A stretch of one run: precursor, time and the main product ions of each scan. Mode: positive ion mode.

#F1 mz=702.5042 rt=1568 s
{"moz": [103.035, 130.045, 133.081, 134.089, 260.107, 304.263, 309.193, 331.225, 355.314, 361.263, 365.779, 368.186, 376.257, 387.692, 402.179, 403.089, 415.287, 423.314, 424.298, 425.203, 425.306, 453.331, 473.262, 479.321, 503.321, 505.359, 516.984, 517.287, 518.150, 518.284, 519.293, 685.512, 686.461, 699.420, 700.477, 702.498],
 "I": [115, 24, 32, 18, 18, 18, 19, 18, 19, 28, 18, 19, 18, 19, 19, 19, 28, 37, 44, 20, 17, 21, 26, 20, 22, 18, 19, 425, 27, 207, 50, 75, 21, 28, 56, 999]}

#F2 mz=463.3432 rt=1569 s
{"moz": [99.109, 113.127, 117.087, 127.041, 133.084, 135.102, 256.107, 265.160, 272.191, 283.167, 289.025, 301.278, 319.082, 327.203, 328.201, 350.816, 353.210, 361.327, 362.222, 364.309, 371.231, 375.173, 378.200, 387.146, 397.232, 414.306, 415.247, 421.229, 428.898, 441.244, 459.280, 461.387],
 "I": [101, 103, 140, 170, 999, 155, 94, 247, 230, 182, 94, 191, 92, 90, 101, 103, 172, 92, 178, 99, 159, 94, 105, 103, 130, 107, 427, 121, 90, 117, 249, 275]}

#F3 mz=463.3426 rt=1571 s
{"moz": [97.093, 111.108, 133.086, 134.089, 135.091, 161.135, 163.119, 265.178, 273.124, 283.162, 291.073, 301.269, 309.192, 311.214, 318.196, 327.206, 333.190, 347.049, 351.191, 353.228, 357.130, 362.218, 371.215, 397.246, 408.331, 415.257, 425.418, 427.392, 441.254, 459.262],
 "I": [162, 197, 999, 167, 113, 117, 139, 218, 117, 127, 122, 435, 320, 129, 143, 280, 113, 129, 127, 125, 143, 287, 446, 235, 115, 115, 113, 125, 186, 284]}

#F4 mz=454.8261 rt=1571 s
{"moz": [89.060, 91.048, 95.078, 96.045, 98.060, 101.067, 103.049, 105.063, 107.077, 119.122, 121.070, 125.054, 207.126, 237.127, 282.214, 291.227, 300.122, 301.261, 309.182, 315.176, 335.248, 343.143, 352.233, 369.262, 379.212, 402.412, 405.331, 413.279, 415.301, 428.303, 430.213, 437.323, 438.327, 441.311, 452.441, 453.192],
 "I": [111, 97, 102, 97, 97, 106, 189, 94, 94, 133, 111, 104, 106, 106, 133, 165, 97, 106, 97, 999, 123, 215, 99, 97, 102, 102, 99, 140, 104, 102, 131, 152, 138, 435, 150, 189]}

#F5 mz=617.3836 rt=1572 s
{"moz": [103.040, 105.068, 106.086, 123.071, 130.039, 131.071, 133.116, 136.077, 137.074, 145.066, 147.086, 263.704, 301.146, 310.207, 316.109, 320.215, 321.152, 322.152, 330.188, 340.135, 343.143, 346.731, 355.234, 368.157, 374.281, 407.337, 429.234, 449.202, 461.280, 469.329, 571.316, 597.436, 614.493, 615.199, 615.479, 615.694],
 "I": [38, 999, 43, 37, 35, 76, 34, 46, 35, 46, 46, 49, 39, 51, 57, 32, 234, 43, 62, 35, 131, 33, 41, 42, 42, 36, 102, 34, 45, 39, 33, 42, 45, 40, 162, 37]}

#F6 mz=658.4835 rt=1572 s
{"moz": [103.036, 104.044, 105.064, 133.094, 283.271, 315.284, 321.138, 323.157, 331.232, 339.239, 343.127, 344.120, 353.721, 357.211, 358.219, 359.102, 362.161, 363.212, 385.216, 429.250, 455.254, 456.248, 459.277, 460.142, 473.257, 474.260, 475.280, 523.367, 562.591, 639.346, 641.467, 642.466, 643.393, 655.583, 656.485, 658.478],
 "I": [274, 37, 156, 33, 26, 25, 66, 48, 28, 35, 318, 60, 28, 61, 35, 58, 25, 26, 29, 40, 37, 53, 30, 26, 800, 245, 45, 30, 26, 31, 113, 51, 28, 28, 63, 999]}

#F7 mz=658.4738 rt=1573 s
{"moz": [103.037, 130.042, 257.164, 270.049, 279.143, 283.196, 315.276, 316.113, 321.172, 322.153, 323.154, 331.213, 343.132, 344.135, 360.102, 361.255, 367.208, 371.210, 386.208, 427.255, 429.239, 443.356, 455.238, 473.259, 473.778, 474.260, 475.256, 476.261, 486.339, 641.327, 641.478, 641.643, 642.450, 655.430, 656.501, 658.471],
 "I": [357, 40, 20, 33, 51, 22, 24, 39, 21, 20, 23, 23, 256, 51, 35, 25, 26, 21, 26, 38, 22, 24, 27, 894, 20, 220, 72, 27, 22, 20, 61, 24, 56, 21, 40, 999]}

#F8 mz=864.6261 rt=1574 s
{"moz": [130.070, 133.083, 134.111, 155.133, 167.132, 270.028, 273.237, 286.326, 299.724, 301.281, 305.082, 307.255, 316.138, 317.106, 323.249, 343.122, 369.253, 419.281, 423.296, 424.297, 438.260, 483.260, 484.418, 486.286, 511.241, 523.419, 526.437, 533.244, 551.311, 569.499, 674.039, 699.485, 757.260, 848.625, 849.601, 864.627],
 "I": [237, 385, 437, 222, 244, 740, 274, 370, 414, 459, 348, 281, 289, 363, 363, 229, 237, 296, 281, 311, 311, 274, 318, 229, 303, 385, 303, 244, 348, 259, 318, 229, 281, 999, 377, 451]}

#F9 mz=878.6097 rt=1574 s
{"moz": [131.063, 280.117, 295.132, 309.233, 313.256, 316.279, 354.154, 362.204, 387.268, 415.244, 419.227, 423.302, 431.473, 463.338, 467.327, 480.380, 513.393, 584.330, 623.383, 628.196, 648.478, 649.195, 649.352, 675.558, 682.395, 701.607, 736.438, 768.319, 768.607, 801.503, 836.534, 844.529, 846.487, 847.457, 862.633, 864.743],
 "I": [836, 754, 999, 856, 673, 489, 856, 734, 836, 571, 652, 673, 510, 816, 734, 775, 856, 795, 918, 652, 693, 795, 612, 530, 918, 530, 591, 612, 877, 591, 652, 612, 938, 510, 550, 632]}

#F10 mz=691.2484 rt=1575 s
{"moz": [357.119, 358.123, 359.134, 375.127, 398.142, 399.164, 401.092, 503.302, 504.304, 671.496, 675.468, 676.475, 688.525, 688.729, 689.503, 691.253],
 "I": [999, 268, 42, 92, 92, 25, 21, 85, 32, 27, 76, 25, 87, 22, 50, 287]}

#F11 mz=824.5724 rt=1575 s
{"moz": [105.082, 107.075, 121.097, 133.090, 289.294, 291.218, 305.320, 317.680, 332.261, 339.144, 342.143, 352.181, 352.341, 354.215, 357.122, 393.355, 400.170, 400.292, 407.222, 423.311, 424.348, 435.168, 481.235, 529.307, 552.362, 591.087, 631.471, 634.496, 657.513, 691.235, 692.263, 693.101, 712.247, 713.294, 746.575, 809.541],
 "I": [156, 143, 156, 133, 140, 160, 160, 169, 114, 114, 111, 156, 156, 120, 547, 146, 140, 160, 225, 605, 127, 260, 117, 117, 127, 114, 114, 117, 143, 999, 355, 140, 133, 120, 124, 179]}

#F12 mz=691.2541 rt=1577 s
{"moz": [357.117, 358.119, 359.124, 375.146, 398.144, 399.152, 503.317, 504.314, 675.471, 676.477, 688.515, 689.521, 691.245],
 "I": [999, 214, 42, 42, 87, 36, 56, 29, 107, 37, 96, 142, 203]}

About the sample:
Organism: Bacteria (unidentified marine isolate)
Instrument: micrOTOF-Q II
Study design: Marine bacteria isolates were grown in A1 liquid medium and extracted with ethyl acetate for molecular networking. Isolates are annotated with insecticidal and cytotoxic activity and origin.
Method: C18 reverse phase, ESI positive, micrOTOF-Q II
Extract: ethyl acetate
Material: bacterial culture extract
Medium: A1 liquid medium
Insecticidal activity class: C
Study: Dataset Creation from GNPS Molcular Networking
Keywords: Marine, Bacteria
Repository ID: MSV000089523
